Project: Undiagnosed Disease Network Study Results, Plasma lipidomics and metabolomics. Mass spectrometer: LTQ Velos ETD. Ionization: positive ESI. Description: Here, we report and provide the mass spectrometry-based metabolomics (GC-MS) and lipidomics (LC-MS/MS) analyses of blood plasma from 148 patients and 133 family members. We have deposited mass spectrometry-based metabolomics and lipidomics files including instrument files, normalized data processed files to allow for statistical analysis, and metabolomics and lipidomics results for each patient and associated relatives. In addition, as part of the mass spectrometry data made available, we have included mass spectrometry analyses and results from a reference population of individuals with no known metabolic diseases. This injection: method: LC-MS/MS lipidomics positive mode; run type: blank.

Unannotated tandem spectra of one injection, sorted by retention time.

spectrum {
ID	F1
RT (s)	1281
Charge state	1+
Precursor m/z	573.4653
"mz","abundance"
"116.1182","21"
"120.9179","19"
"128.9534","100"
"151.9497","22"
"371.1593","38"
"513.3447","20"
"555.3630","29"
}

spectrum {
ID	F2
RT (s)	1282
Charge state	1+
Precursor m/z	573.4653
"mz","abundance"
"270.1981","29"
"299.1240","18"
"300.1971","26"
"317.3458","20"
"337.1760","13"
"350.3763","11"
"356.1718","14"
"365.9744","18"
"383.2594","24"
"384.2631","48"
"414.2183","12"
"415.1656","11"
"419.0026","12"
"421.3317","17"
"431.3835","18"
"441.3306","12"
"443.2628","11"
"456.1600","13"
"458.4266","14"
"468.3983","25"
"487.0212","27"
"487.9634","64"
"488.9729","56"
"491.0399","42"
"497.3443","17"
"498.1721","13"
"513.0504","26"
"514.1193","25"
"515.2723","70"
"529.0048","33"
"535.2622","13"
"537.5234","14"
"554.3830","33"
"555.4181","84"
"556.4108","100"
"557.0208","20"
}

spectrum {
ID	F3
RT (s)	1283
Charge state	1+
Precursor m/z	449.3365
"mz","abundance"
"129.0076","13"
"207.0622","5"
"217.2517","8"
"250.2363","5"
"284.9563","11"
"290.0441","5"
"295.1661","9"
"313.3089","5"
"319.9753","6"
"335.2021","7"
"338.2106","7"
"343.3682","11"
"345.1206","6"
"351.2690","4"
"353.2446","7"
"355.2163","7"
"363.3858","8"
"364.0127","13"
"365.0957","14"
"367.1246","11"
"368.0845","5"
"373.2116","11"
"388.3394","16"
"389.2760","37"
"390.0392","6"
"391.2380","18"
"392.1731","10"
"405.0137","5"
"407.2720","6"
"413.3062","20"
"413.9420","4"
"421.3387","13"
"431.2986","100"
"432.2101","27"
"433.3968","6"
"440.8855","8"
}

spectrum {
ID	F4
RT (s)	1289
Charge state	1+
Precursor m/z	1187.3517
"mz","abundance"
"791.8278","35"
"838.2422","9"
"889.5490","16"
"903.6313","19"
"925.3288","28"
"976.7719","7"
"1043.9502","13"
"1072.9996","13"
"1087.5115","15"
"1092.5225","13"
"1100.9685","16"
"1103.3353","100"
"1104.9696","28"
"1106.8835","12"
"1110.7755","11"
"1124.9856","20"
"1128.1642","16"
"1128.9475","7"
"1130.0068","22"
"1137.0286","35"
"1144.4849","64"
"1151.0452","22"
"1159.7930","7"
"1162.1398","9"
"1170.0203","17"
"1170.9314","70"
"1179.6299","29"
}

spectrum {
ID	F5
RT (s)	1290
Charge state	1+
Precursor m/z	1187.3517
"mz","abundance"
"517.0490","35"
"565.6556","36"
"721.1393","24"
"740.5225","16"
"853.6930","15"
"873.8694","31"
"881.0660","17"
"915.3249","17"
"953.1985","56"
"954.6578","32"
"959.7169","28"
"971.7964","23"
"975.0294","22"
"999.9504","20"
"1004.3340","25"
"1041.9122","25"
"1064.6642","23"
"1069.6891","19"
"1086.9047","39"
"1099.8531","22"
"1101.1449","16"
"1101.7831","30"
"1102.6743","29"
"1104.9808","54"
"1105.9525","31"
"1110.1849","50"
"1113.9695","19"
"1124.9388","21"
"1127.5662","35"
"1128.9742","58"
"1129.6841","29"
"1142.1168","35"
"1143.1034","36"
"1161.0681","25"
"1163.8674","56"
"1169.7875","100"
}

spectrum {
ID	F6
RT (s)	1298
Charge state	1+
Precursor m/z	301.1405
"mz","abundance"
"156.0544","9"
"159.1698","6"
"172.1602","6"
"209.0759","7"
"215.0147","8"
"216.1930","6"
"219.0836","12"
"223.1716","13"
"229.1414","9"
"239.1818","6"
"241.0334","20"
"243.0867","7"
"244.2426","5"
"245.2124","26"
"246.0767","6"
"257.1607","28"
"259.2567","10"
"259.9349","16"
"269.2903","16"
"278.9248","17"
"283.1735","100"
"284.2255","16"
}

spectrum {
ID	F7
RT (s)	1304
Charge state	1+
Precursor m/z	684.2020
"mz","abundance"
"147.0654","5"
"149.0449","35"
"167.0555","6"
"207.0323","6"
"221.0845","48"
"223.0640","7"
"225.0429","35"
"239.0950","20"
"266.9992","7"
"281.0508","17"
"285.0097","23"
"299.0615","17"
"341.0179","93"
"355.0699","74"
"359.0283","100"
"400.9843","17"
"418.9954","6"
"429.0888","46"
"475.0046","8"
}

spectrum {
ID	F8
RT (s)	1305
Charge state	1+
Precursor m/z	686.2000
"mz","abundance"
"147.0663","9"
"149.0449","64"
"151.0416","11"
"207.0321","11"
"221.0843","72"
"222.0843","20"
"223.0801","23"
"225.0428","51"
"226.0438","11"
"227.0396","16"
"239.0952","26"
"241.0921","10"
"281.0505","22"
"283.0493","10"
"285.0095","25"
"286.0095","11"
"287.0070","11"
"299.0620","21"
"300.0635","11"
"301.0593","11"
"341.0177","91"
"342.0188","51"
"343.0157","93"
"355.0697","68"
"356.0708","41"
"357.0677","71"
"359.0283","95"
"360.0289","51"
"361.0262","100"
"400.9846","12"
"402.9826","20"
"420.9948","9"
"429.0900","29"
"430.0886","16"
"431.0868","54"
"477.0007","11"
}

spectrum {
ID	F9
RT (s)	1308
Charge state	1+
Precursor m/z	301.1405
"mz","abundance"
"138.1302","7"
"197.1799","6"
"201.0638","13"
"202.1097","4"
"205.0630","13"
"213.1280","11"
"214.0197","5"
"215.2435","9"
"216.1110","13"
"217.0663","7"
"218.8669","7"
"227.2077","13"
"230.2761","7"
"231.2175","6"
"240.2796","20"
"241.0933","12"
"243.0341","7"
"245.2252","22"
"255.1453","17"
"257.2956","6"
"258.9556","11"
"260.0198","7"
"273.2578","13"
"283.1891","100"
}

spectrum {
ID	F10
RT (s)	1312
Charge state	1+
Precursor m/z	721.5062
"mz","abundance"
"281.2547","14"
"323.2654","12"
"491.2606","12"
"524.6038","10"
"525.2675","12"
"534.4243","14"
"545.6116","14"
"551.6843","14"
"565.5144","14"
"575.7670","14"
"577.2518","14"
"579.0261","21"
"588.2950","12"
"601.5904","16"
"604.4068","13"
"621.6146","14"
"623.4182","30"
"625.8302","10"
"627.6252","18"
"633.4445","24"
"635.1342","30"
"636.3433","98"
"637.2172","13"
"639.4675","30"
"648.5452","23"
"661.4589","16"
"662.1879","11"
"663.5347","45"
"666.7216","10"
"675.7141","10"
"678.2319","15"
"684.5649","29"
"692.1891","13"
"694.6981","22"
"703.9819","100"
"704.7491","18"
}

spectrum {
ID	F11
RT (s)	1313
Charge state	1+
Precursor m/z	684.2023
"mz","abundance"
"128.9537","6"
"149.0451","38"
"167.0557","4"
"207.0318","6"
"221.0844","46"
"223.0656","8"
"225.0429","41"
"239.0949","18"
"266.9982","6"
"281.0520","15"
"285.0098","22"
"299.0614","17"
"341.0181","95"
"355.0701","69"
"359.0284","100"
"400.9862","14"
"418.9953","4"
"429.0881","40"
"475.0026","6"
"569.4052","6"
"665.3767","4"
}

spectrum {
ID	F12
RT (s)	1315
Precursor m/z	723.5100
"mz","abundance"
"451.4180","3"
"466.5190","5"
"472.7196","4"
"496.2658","4"
"503.0016","4"
"555.4243","3"
"607.2271","4"
"619.9394","4"
"621.1942","4"
"625.5035","43"
"629.0666","5"
"634.3557","3"
"635.5016","6"
"636.8939","5"
"638.3124","29"
"639.2195","13"
"641.3071","15"
"642.2671","11"
"647.7031","7"
"649.5065","12"
"653.6025","4"
"655.3730","6"
"656.3331","4"
"661.6570","4"
"663.2893","36"
"664.4561","19"
"665.6524","26"
"678.6736","10"
"679.5496","14"
"683.5911","4"
"687.9866","3"
"705.4149","26"
"706.4639","37"
"707.3005","4"
"713.3367","3"
"723.5134","100"
}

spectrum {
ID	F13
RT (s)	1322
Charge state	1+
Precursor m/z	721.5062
"mz","abundance"
"197.0467","11"
"227.0540","13"
"339.2781","10"
"365.0067","16"
"383.3304","12"
"397.3094","13"
"463.2450","13"
"465.3688","13"
"483.5056","17"
"489.3654","18"
"491.6625","11"
"520.4282","11"
"533.4224","18"
"551.4496","17"
"563.2668","19"
"574.6989","25"
"603.1705","14"
"605.6289","37"
"606.7369","28"
"623.3030","30"
"628.5754","19"
"635.6750","48"
"636.4044","64"
"637.2862","27"
"638.3258","13"
"647.5893","40"
"650.4323","34"
"661.4423","43"
"662.2025","21"
"663.3340","100"
"667.6259","18"
"677.5995","24"
"694.7110","38"
"702.6576","30"
"703.6536","85"
"712.9182","19"
}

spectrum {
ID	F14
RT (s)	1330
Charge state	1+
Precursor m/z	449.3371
"mz","abundance"
"155.0888","6"
"165.1005","6"
"171.9362","5"
"179.1566","7"
"195.0336","4"
"247.0407","8"
"249.3145","5"
"259.1622","6"
"277.2929","4"
"285.0337","7"
"309.3176","12"
"318.2433","5"
"320.0247","4"
"334.2041","5"
"348.2259","8"
"353.2884","5"
"354.2454","7"
"364.0303","9"
"365.0847","14"
"367.1128","35"
"368.0306","7"
"381.1064","7"
"389.3431","22"
"390.4247","15"
"391.3640","11"
"403.2401","11"
"404.4225","5"
"405.3216","12"
"407.0593","15"
"407.8749","4"
"413.2955","7"
"417.4831","8"
"431.3531","100"
"432.4612","20"
"433.2845","7"
"440.9808","13"
}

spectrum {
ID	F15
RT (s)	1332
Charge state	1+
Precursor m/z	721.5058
"mz","abundance"
"373.2168","7"
"424.2755","4"
"447.4321","7"
"464.3744","5"
"473.4352","4"
"477.4619","6"
"478.4609","5"
"499.2304","9"
"528.6027","6"
"552.9456","8"
"565.8576","11"
"578.5001","5"
"585.7062","4"
"589.2397","5"
"590.6461","5"
"610.6898","6"
"623.6595","13"
"634.5583","4"
"635.4274","5"
"636.3632","22"
"637.1058","22"
"639.2949","16"
"647.3151","4"
"657.7939","4"
"660.5842","8"
"661.5729","29"
"662.2045","6"
"663.4893","45"
"664.7254","12"
"665.6218","5"
"685.7469","5"
"694.6869","8"
"702.8404","23"
"703.9199","24"
"704.6266","7"
"721.5145","100"
}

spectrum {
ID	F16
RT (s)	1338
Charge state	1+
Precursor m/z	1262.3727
"mz","abundance"
"326.3435","11"
"352.7408","25"
"418.2646","10"
"501.3283","16"
"634.1147","19"
"670.1780","8"
"750.3946","17"
"818.7280","11"
"831.6660","11"
"877.7245","25"
"911.6330","14"
"953.9462","25"
"984.4329","10"
"991.7544","21"
"1027.2279","11"
"1119.8096","16"
"1137.8680","12"
"1142.8147","9"
"1146.6316","16"
"1159.9465","12"
"1161.8938","24"
"1177.5201","91"
"1180.5499","8"
"1188.3063","11"
"1190.5533","12"
"1200.7098","13"
"1202.9792","38"
"1210.0190","12"
"1218.2578","18"
"1226.3757","33"
"1231.1252","23"
"1234.0609","24"
"1236.0325","28"
"1244.0162","100"
"1244.9977","36"
"1254.2228","14"
}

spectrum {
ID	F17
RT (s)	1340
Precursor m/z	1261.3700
"mz","abundance"
"327.3815","21"
"695.8785","33"
"774.7625","33"
"791.5366","19"
"794.3591","14"
"834.0354","16"
"857.2599","18"
"876.8706","20"
"893.7332","19"
"911.4675","13"
"913.7208","13"
"947.4842","18"
"950.2106","16"
"994.7979","32"
"1007.7389","13"
"1015.6155","53"
"1029.9907","33"
"1057.9547","29"
"1075.9730","22"
"1103.0908","13"
"1133.1229","21"
"1133.8412","39"
"1143.6243","33"
"1162.4530","17"
"1172.1168","35"
"1176.4718","70"
"1177.3956","15"
"1193.2219","22"
"1199.2456","58"
"1200.4552","15"
"1201.3087","52"
"1201.9758","69"
"1203.3549","56"
"1225.6482","31"
"1243.0127","100"
"1244.0433","25"
}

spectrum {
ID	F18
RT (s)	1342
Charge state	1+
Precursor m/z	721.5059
"mz","abundance"
"231.0993","9"
"293.1389","13"
"363.1391","10"
"451.3368","24"
"461.4493","11"
"463.1685","13"
"465.3241","33"
"493.4103","17"
"509.4000","11"
"533.3286","15"
"536.6971","18"
"537.4850","9"
"548.6116","17"
"552.3997","16"
"574.4699","40"
"587.5486","18"
"592.3994","9"
"600.3982","14"
"606.5412","30"
"616.7402","10"
"633.3406","13"
"635.5824","41"
"636.4281","58"
"637.1083","23"
"639.2391","41"
"640.1473","23"
"651.7443","17"
"660.7758","9"
"661.6693","64"
"662.6277","26"
"663.6747","74"
"669.4670","12"
"685.9182","23"
"702.6037","57"
"703.5504","100"
"704.6464","27"
}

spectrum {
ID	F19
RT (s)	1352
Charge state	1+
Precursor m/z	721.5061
"mz","abundance"
"311.2795","18"
"387.3257","12"
"437.4396","28"
"461.4279","12"
"464.3378","21"
"477.1917","13"
"553.5458","20"
"559.4928","12"
"574.4384","17"
"605.0365","24"
"606.7010","24"
"607.3512","17"
"616.5720","12"
"623.6526","29"
"624.5299","12"
"626.1771","19"
"636.2518","39"
"637.1212","29"
"638.0155","13"
"639.2274","30"
"640.1485","13"
"645.8525","17"
"650.8094","28"
"657.8034","16"
"659.6327","16"
"661.3124","100"
"662.4446","21"
"663.4865","52"
"664.1462","14"
"676.9424","16"
"677.9474","29"
"685.8227","19"
"695.1107","26"
"702.7367","87"
"703.6552","90"
"704.6599","67"
}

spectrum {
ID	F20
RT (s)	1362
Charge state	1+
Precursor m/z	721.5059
"mz","abundance"
"386.9225","11"
"401.0500","8"
"403.4192","7"
"437.2981","8"
"465.3568","8"
"479.3942","7"
"492.1698","8"
"493.7853","7"
"533.5500","6"
"559.6554","10"
"574.6213","7"
"576.7461","7"
"579.9500","8"
"582.0204","8"
"591.8285","11"
"595.3717","7"
"605.1794","8"
"616.8045","9"
"619.5276","6"
"623.0959","8"
"623.7373","19"
"625.8575","9"
"633.5608","8"
"636.2521","62"
"637.1248","8"
"639.1367","23"
"661.4404","48"
"662.3329","10"
"663.6997","51"
"677.9846","18"
"683.4091","12"
"685.6981","15"
"694.7279","14"
"703.0804","45"
"703.7349","100"
"704.6339","11"
}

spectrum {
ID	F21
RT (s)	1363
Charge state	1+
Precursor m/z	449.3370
"mz","abundance"
"123.0777","7"
"137.1075","7"
"181.0464","6"
"190.1232","7"
"241.1324","8"
"251.1308","6"
"279.2171","7"
"291.0714","7"
"293.2144","7"
"303.3098","7"
"309.0778","7"
"337.2165","9"
"353.3838","6"
"361.3329","6"
"362.1546","12"
"363.9758","17"
"365.1161","9"
"367.1379","17"
"368.0372","7"
"375.2774","9"
"386.3595","9"
"387.3158","6"
"389.1977","34"
"389.9641","6"
"391.2779","31"
"392.3986","6"
"393.4598","8"
"403.8914","7"
"405.2191","10"
"406.2905","6"
"407.4047","9"
"413.3759","11"
"414.4533","6"
"429.2659","6"
"431.2684","100"
"432.3290","32"
}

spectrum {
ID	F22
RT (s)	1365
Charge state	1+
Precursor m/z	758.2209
"mz","abundance"
"147.0655","11"
"149.0449","77"
"167.0554","14"
"207.0324","6"
"221.0844","51"
"223.0637","5"
"225.0429","35"
"239.0948","22"
"266.9989","4"
"281.0509","100"
"285.0095","15"
"299.0615","99"
"326.9658","10"
"341.0178","74"
"344.9758","19"
"355.0697","53"
"359.0282","73"
"400.9835","6"
"415.0363","67"
"429.0890","22"
"475.0035","8"
"503.1060","4"
}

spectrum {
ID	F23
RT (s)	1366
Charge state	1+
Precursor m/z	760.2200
"mz","abundance"
"147.0653","15"
"149.0449","94"
"150.0440","12"
"151.0415","12"
"167.0555","20"
"221.0846","53"
"222.0845","17"
"223.0805","15"
"225.0428","48"
"226.0415","10"
"227.0388","12"
"239.0947","16"
"281.0509","100"
"282.0509","34"
"283.0477","51"
"285.0094","19"
"286.0092","7"
"299.0613","96"
"300.0617","35"
"301.0585","45"
"341.0173","49"
"342.0180","23"
"343.0162","46"
"344.9762","11"
"346.9740","13"
"355.0688","42"
"356.0701","18"
"357.0676","32"
"359.0284","54"
"360.0292","35"
"361.0259","45"
"415.0355","38"
"416.0381","24"
"417.0341","52"
"429.0898","11"
"431.0879","16"
}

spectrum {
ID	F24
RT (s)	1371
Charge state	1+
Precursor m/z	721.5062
"mz","abundance"
"251.8506","4"
"422.2734","2"
"437.4109","3"
"463.3323","3"
"469.4293","4"
"494.0216","2"
"522.5285","4"
"537.6104","3"
"549.2777","3"
"552.4676","4"
"553.9312","2"
"571.3104","3"
"574.5615","2"
"575.7817","3"
"588.5958","3"
"600.0686","3"
"601.1276","3"
"606.4315","3"
"623.4692","10"
"634.6895","6"
"636.2003","21"
"637.2110","7"
"639.4261","12"
"659.7341","4"
"661.4869","13"
"662.2737","10"
"663.4557","28"
"666.6382","3"
"675.5590","5"
"676.9843","6"
"694.6841","3"
"702.5471","16"
"703.5200","35"
"704.5292","7"
"711.6372","5"
"721.5013","100"
}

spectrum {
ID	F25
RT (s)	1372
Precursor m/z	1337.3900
"mz","abundance"
"740.6179","38"
"776.6212","8"
"832.8254","22"
"959.9077","29"
"984.5551","26"
"1051.2205","11"
"1083.1683","8"
"1102.7461","18"
"1105.2368","24"
"1136.9675","19"
"1147.0934","13"
"1170.3834","7"
"1173.6576","9"
"1178.7321","31"
"1181.5082","9"
"1204.8424","20"
"1211.3319","18"
"1219.8040","24"
"1226.1517","18"
"1239.1619","21"
"1240.9253","13"
"1252.6428","100"
"1253.3895","11"
"1254.9735","8"
"1261.7808","8"
"1264.8833","11"
"1274.5707","12"
"1275.5499","22"
"1276.8729","46"
"1294.3311","34"
"1298.8649","11"
"1309.3170","15"
"1319.2981","26"
"1319.9789","16"
"1321.4766","37"
"1327.7760","13"
}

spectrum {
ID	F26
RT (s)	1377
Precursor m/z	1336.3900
"mz","abundance"
"600.5983","29"
"718.4381","17"
"877.9439","15"
"883.8702","25"
"987.9642","27"
"1077.8307","31"
"1078.5421","49"
"1096.0231","25"
"1120.1215","22"
"1150.5638","17"
"1169.6489","43"
"1172.3624","22"
"1183.7173","51"
"1188.0013","21"
"1191.2188","26"
"1196.7462","17"
"1200.5775","37"
"1216.2458","18"
"1234.1187","37"
"1251.3691","100"
"1254.2672","81"
"1269.5353","25"
"1274.6962","73"
"1275.7380","58"
"1277.8071","35"
"1278.5638","29"
"1284.3606","21"
"1290.3162","17"
"1292.8146","20"
"1293.9093","22"
"1296.8866","46"
"1301.2926","20"
"1317.9945","64"
"1318.6166","68"
"1319.3563","26"
"1328.0654","55"
}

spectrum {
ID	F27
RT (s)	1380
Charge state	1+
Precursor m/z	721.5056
"mz","abundance"
"241.0891","16"
"323.0742","11"
"383.1416","14"
"391.0848","11"
"407.2786","19"
"435.2048","10"
"463.2262","13"
"464.5133","14"
"465.4083","15"
"483.3427","11"
"493.2964","24"
"539.4276","16"
"565.5032","13"
"574.7353","10"
"576.6085","31"
"623.4628","32"
"629.7807","10"
"632.4818","14"
"633.3876","14"
"634.3735","10"
"636.3732","94"
"637.1410","11"
"638.9869","36"
"639.8997","28"
"645.5158","10"
"659.5930","30"
"661.3123","92"
"662.6370","24"
"663.5115","82"
"677.0087","15"
"683.6451","12"
"685.5626","11"
"694.5295","17"
"702.6420","61"
"703.5697","100"
"704.6034","53"
}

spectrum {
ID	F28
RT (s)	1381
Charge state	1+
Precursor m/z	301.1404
"mz","abundance"
"63.0004","4"
"147.0735","11"
"167.1621","5"
"169.0833","10"
"171.0312","15"
"173.1061","8"
"176.1949","4"
"180.2333","6"
"187.7999","6"
"193.1298","13"
"197.1860","4"
"198.9280","22"
"201.1818","5"
"213.1566","13"
"216.0204","4"
"219.2737","31"
"225.2642","6"
"241.1663","36"
"242.1549","21"
"242.9755","17"
"245.2292","23"
"248.0532","5"
"255.2062","19"
"257.2969","6"
"260.1448","18"
"269.1029","6"
"271.2088","21"
"273.2820","7"
"282.2551","9"
"283.1716","100"
"284.3218","23"
}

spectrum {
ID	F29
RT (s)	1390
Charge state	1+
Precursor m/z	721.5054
"mz","abundance"
"442.9809","2"
"451.3589","6"
"452.2593","2"
"465.4164","9"
"493.4172","3"
"511.4335","3"
"530.7549","3"
"539.2962","2"
"554.1404","2"
"574.6284","2"
"577.2745","2"
"578.3472","2"
"582.1880","3"
"585.4675","2"
"592.7729","4"
"607.1891","3"
"611.5319","2"
"615.6400","2"
"623.6755","4"
"633.3351","3"
"634.7798","5"
"636.2560","22"
"637.1301","5"
"639.2811","8"
"640.2528","3"
"661.5143","7"
"663.3586","7"
"675.6559","4"
"676.6905","2"
"678.5172","3"
"686.7075","3"
"694.6506","4"
"702.6274","16"
"703.6295","18"
"704.5394","9"
"721.4954","100"
}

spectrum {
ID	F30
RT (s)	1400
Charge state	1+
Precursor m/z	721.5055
"mz","abundance"
"373.1223","8"
"423.3807","9"
"479.4509","7"
"483.3367","12"
"518.2913","9"
"537.8038","8"
"560.7146","9"
"562.3241","8"
"574.5649","21"
"595.5037","12"
"603.2916","9"
"604.1855","8"
"605.1293","8"
"617.3304","10"
"619.1605","8"
"623.6578","26"
"629.3594","7"
"632.6616","19"
"634.6597","9"
"636.3641","73"
"637.2979","9"
"639.1750","23"
"640.0867","10"
"660.5260","11"
"661.6167","9"
"663.5270","34"
"667.6495","7"
"677.4974","17"
"685.5435","13"
"686.4510","11"
"691.8497","8"
"694.6329","10"
"702.6395","50"
"703.7131","100"
"704.7723","24"
"716.1876","8"
}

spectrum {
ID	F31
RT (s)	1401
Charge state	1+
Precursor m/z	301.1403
"mz","abundance"
"137.0798","6"
"140.0908","8"
"161.1607","5"
"173.1294","7"
"184.2294","9"
"197.2123","4"
"205.1851","16"
"214.1944","6"
"219.0334","14"
"240.2789","26"
"241.1455","55"
"244.2343","5"
"245.1764","29"
"255.2180","44"
"268.1517","10"
"273.2801","10"
"278.0926","6"
"282.3365","7"
"283.3015","100"
"284.1017","18"
}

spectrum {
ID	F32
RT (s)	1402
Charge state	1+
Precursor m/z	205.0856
"mz","abundance"
"147.0201","11"
"148.9936","100"
"163.7959","21"
"187.2084","6"
"188.1278","6"
}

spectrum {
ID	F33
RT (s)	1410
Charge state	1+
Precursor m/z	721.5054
"mz","abundance"
"227.2026","11"
"341.7718","14"
"397.3795","16"
"436.3281","12"
"437.2090","22"
"445.3405","11"
"465.3876","17"
"493.2697","13"
"521.3848","12"
"547.5278","21"
"553.3270","11"
"573.5727","11"
"605.7134","12"
"607.5983","11"
"609.5516","11"
"623.6230","52"
"633.6722","19"
"634.5099","20"
"636.3616","89"
"637.3954","28"
"639.2883","25"
"653.3794","11"
"661.4921","47"
"662.8560","36"
"663.6670","97"
"664.5803","20"
"673.5552","14"
"675.7266","18"
"677.3813","18"
"679.5273","12"
"683.3922","15"
"685.7787","24"
"694.8770","17"
"702.6754","55"
"703.6658","100"
"704.5819","43"
}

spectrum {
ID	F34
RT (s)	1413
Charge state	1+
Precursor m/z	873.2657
"mz","abundance"
"473.4507","13"
"524.7110","10"
"543.4089","11"
"569.3418","16"
"617.1671","12"
"661.5109","14"
"665.3819","13"
"674.8256","10"
"679.7533","12"
"742.8990","12"
"759.9097","14"
"769.2411","17"
"784.9166","10"
"785.7424","12"
"787.3033","34"
"788.3425","33"
"791.5302","19"
"796.8998","13"
"797.5463","18"
"800.7158","26"
"805.6604","11"
"810.8404","18"
"812.7952","59"
"813.7123","39"
"814.7415","43"
"815.5712","19"
"826.8078","15"
"827.6895","14"
"829.4125","22"
"831.5109","20"
"837.6558","22"
"838.7700","16"
"854.6205","72"
"855.7698","100"
"856.6705","28"
"864.2040","11"
}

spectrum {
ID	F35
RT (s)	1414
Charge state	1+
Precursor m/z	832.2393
"mz","abundance"
"147.0656","5"
"149.0448","32"
"167.0555","6"
"221.0845","44"
"225.0428","18"
"239.0950","16"
"266.9993","7"
"281.0510","43"
"285.0096","24"
"299.0616","37"
"326.9656","5"
"341.0179","22"
"344.9761","10"
"355.0699","100"
"359.0282","20"
"400.9848","13"
"415.0363","25"
"418.9955","5"
"429.0898","6"
}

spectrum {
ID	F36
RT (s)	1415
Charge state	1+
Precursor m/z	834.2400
"mz","abundance"
"147.0657","7"
"149.0449","58"
"167.0546","7"
"221.0845","60"
"222.0837","14"
"223.0803","11"
"225.0424","22"
"239.0958","21"
"240.0956","8"
"266.9996","9"
"281.0510","47"
"282.0499","14"
"283.0479","15"
"285.0090","29"
"286.0099","7"
"287.0061","8"
"299.0617","43"
"300.0627","12"
"301.0585","19"
"341.0169","21"
"342.0186","11"
"343.0163","15"
"344.9768","7"
"346.9754","7"
"355.0697","100"
"356.0708","44"
"357.0681","68"
"359.0280","23"
"360.0296","8"
"361.0259","12"
"400.9863","11"
"401.9841","8"
"402.9839","8"
"415.0355","15"
"416.0378","16"
"417.0342","21"
}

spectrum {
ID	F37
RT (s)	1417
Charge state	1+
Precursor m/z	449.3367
"mz","abundance"
"141.1037","6"
"175.0700","5"
"179.0321","5"
"213.9646","6"
"254.0938","5"
"255.2352","8"
"275.1717","5"
"293.2081","6"
"307.0243","9"
"313.1524","6"
"329.3109","9"
"343.7777","6"
"346.1051","10"
"347.1872","6"
"351.2811","6"
"353.3323","16"
"354.2906","8"
"355.1578","8"
"361.2296","7"
"362.9879","11"
"364.0908","32"
"365.0743","11"
"367.1548","28"
"375.4161","14"
"389.2719","26"
"390.1778","9"
"391.2086","51"
"392.2649","11"
"395.2279","6"
"405.2416","9"
"408.1815","9"
"413.2144","18"
"431.3942","100"
"432.3218","9"
"440.4488","9"
"441.1724","9"
}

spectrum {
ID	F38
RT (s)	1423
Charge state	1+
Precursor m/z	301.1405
"mz","abundance"
"113.9429","5"
"123.0547","7"
"128.9927","14"
"134.1006","10"
"135.1640","10"
"139.1199","6"
"148.1018","8"
"153.0826","7"
"154.2035","9"
"155.0433","5"
"156.0071","10"
"162.9572","5"
"175.1817","8"
"212.1842","7"
"214.2714","6"
"216.1967","8"
"217.2353","6"
"219.2217","20"
"227.1110","17"
"237.0497","11"
"241.1962","44"
"259.1877","11"
"277.8589","7"
"283.1621","100"
"285.2356","7"
}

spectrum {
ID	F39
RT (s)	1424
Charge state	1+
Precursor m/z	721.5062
"mz","abundance"
"251.1107","12"
"363.4384","9"
"373.2301","12"
"387.2006","8"
"397.2697","9"
"464.4520","9"
"465.2698","8"
"495.6003","11"
"520.7762","16"
"536.6591","11"
"551.3337","14"
"576.4542","12"
"585.9445","10"
"595.4041","8"
"605.3822","11"
"634.4476","13"
"635.4410","8"
"636.4130","71"
"637.3055","13"
"639.5007","38"
"640.1349","9"
"642.9916","12"
"645.3469","18"
"647.5706","10"
"660.4383","18"
"661.5024","50"
"662.3271","37"
"663.8159","47"
"675.8383","12"
"677.3237","9"
"678.1324","9"
"685.7604","11"
"702.8530","52"
"703.6817","100"
"704.6820","32"
"709.9622","9"
}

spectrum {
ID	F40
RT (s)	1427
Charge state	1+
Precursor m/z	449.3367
"mz","abundance"
"203.1099","5"
"209.2640","5"
"223.0535","5"
"239.2639","14"
"284.9705","9"
"307.0995","8"
"309.1430","7"
"313.1061","4"
"319.1939","5"
"333.2603","14"
"334.2718","4"
"337.2169","6"
"343.2503","10"
"345.3885","5"
"361.3415","7"
"363.9310","18"
"365.2648","10"
"367.1977","9"
"369.3618","4"
"371.3037","5"
"373.3564","7"
"375.3492","7"
"379.3132","5"
"380.7991","17"
"389.2367","64"
"390.4452","20"
"391.2088","20"
"392.0989","9"
"393.2603","13"
"403.3204","14"
"404.9490","6"
"407.2410","11"
"413.2473","21"
"431.3593","100"
"432.3372","37"
"440.7142","18"
}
